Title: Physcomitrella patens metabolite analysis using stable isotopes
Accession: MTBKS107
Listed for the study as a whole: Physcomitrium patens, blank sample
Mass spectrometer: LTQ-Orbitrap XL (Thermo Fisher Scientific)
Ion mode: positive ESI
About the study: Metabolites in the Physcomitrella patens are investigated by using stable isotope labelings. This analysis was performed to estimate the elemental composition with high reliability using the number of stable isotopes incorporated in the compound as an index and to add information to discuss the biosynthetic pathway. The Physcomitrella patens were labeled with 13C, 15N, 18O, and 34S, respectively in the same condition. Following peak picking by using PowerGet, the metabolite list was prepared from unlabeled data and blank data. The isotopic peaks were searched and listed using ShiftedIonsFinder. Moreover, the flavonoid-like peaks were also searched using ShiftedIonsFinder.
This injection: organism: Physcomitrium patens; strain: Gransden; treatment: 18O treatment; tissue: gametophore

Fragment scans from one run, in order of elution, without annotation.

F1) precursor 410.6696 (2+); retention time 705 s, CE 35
m/z 217.1761,8% 250.1424,1% 273.0562,2% 281.7118,40% 304.2860,1% 314.7064,3% 337.4556,2% 346.2168,100% 379.2727,2% 401.4597,2% 402.3124,4% 562.3161,1%.

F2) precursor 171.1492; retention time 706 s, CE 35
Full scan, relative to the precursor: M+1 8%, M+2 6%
m/z 72.1066,15% 89.0874,100% 101.1109,2% 130.0036,2% 135.1598,2% 153.1329,8%.

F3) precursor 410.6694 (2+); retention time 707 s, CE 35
m/z 217.1718,9% 250.2340,1% 272.9331,1% 281.7021,42% 304.2222,1% 314.7581,3% 337.6036,4% 346.2047,100% 379.1731,2% 401.9915,5% 433.2311,2% 562.3129,1%.

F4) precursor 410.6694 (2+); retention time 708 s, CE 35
m/z 217.2024,7% 250.1149,1% 281.7387,38% 304.3221,1% 314.7962,2% 337.5626,2% 346.2664,100% 379.2795,1% 402.1019,4% 433.1521,1% 562.3271,1%.

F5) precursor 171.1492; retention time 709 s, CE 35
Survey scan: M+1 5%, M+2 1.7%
m/z 72.1003,16% 89.1213,100% 129.0930,2% 130.0658,3% 135.0857,2% 153.1393,15%.

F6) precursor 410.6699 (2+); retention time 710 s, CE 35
m/z 217.2391,10% 250.1449,1% 273.1841,1% 281.7575,42% 304.2719,2% 314.6899,2% 337.5246,3% 346.2419,100% 379.0492,1% 402.0108,5% 433.2262,1% 562.2952,2%.

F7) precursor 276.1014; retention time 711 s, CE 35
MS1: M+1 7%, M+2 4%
m/z 200.0905,100% 202.0629,3% 232.1923,11% 244.0712,41% 246.1539,1% 258.1102,1%.

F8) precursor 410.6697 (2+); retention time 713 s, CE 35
m/z 217.2357,8% 250.2912,1% 273.2815,2% 281.6111,34% 282.2847,4% 304.0810,1% 314.6862,2% 337.7339,2% 346.2507,100% 379.2060,2% 387.9070,1% 393.1531,1% 401.6202,2% 402.2874,2% 433.3129,1% 562.5187,1%.

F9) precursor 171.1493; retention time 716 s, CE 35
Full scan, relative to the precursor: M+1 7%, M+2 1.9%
m/z 68.8998,4% 71.0787,21% 73.1014,77% 90.9135,2% 103.0081,4% 107.0979,17% 109.1110,54% 111.0129,63% 115.0120,11% 125.1192,100% 129.1554,19% 130.0178,51% 132.9917,3% 136.1190,54% 137.1210,18% 139.1741,13% 149.9511,10% 151.8468,11% 154.1078,13% 156.1211,7% 162.1585,33%.

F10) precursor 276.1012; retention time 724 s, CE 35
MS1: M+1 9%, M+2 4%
m/z 186.1117,1% 200.1278,100% 202.1615,3% 232.1429,10% 244.0803,42% 258.0549,2%.

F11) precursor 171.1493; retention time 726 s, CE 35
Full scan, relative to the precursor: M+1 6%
m/z 89.0987,100% 125.1319,1% 135.0217,2% 143.1320,2% 153.1988,6%.

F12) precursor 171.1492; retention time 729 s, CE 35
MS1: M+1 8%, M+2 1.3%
m/z 85.0501,8% 99.0755,12% 110.9654,36% 113.1479,29% 114.0391,7% 115.1339,20% 125.0063,51% 126.1684,14% 128.1318,11% 129.1161,100% 129.9879,70% 130.9249,7% 143.0487,78% 147.9796,47% 150.8562,44% 153.9888,7%.
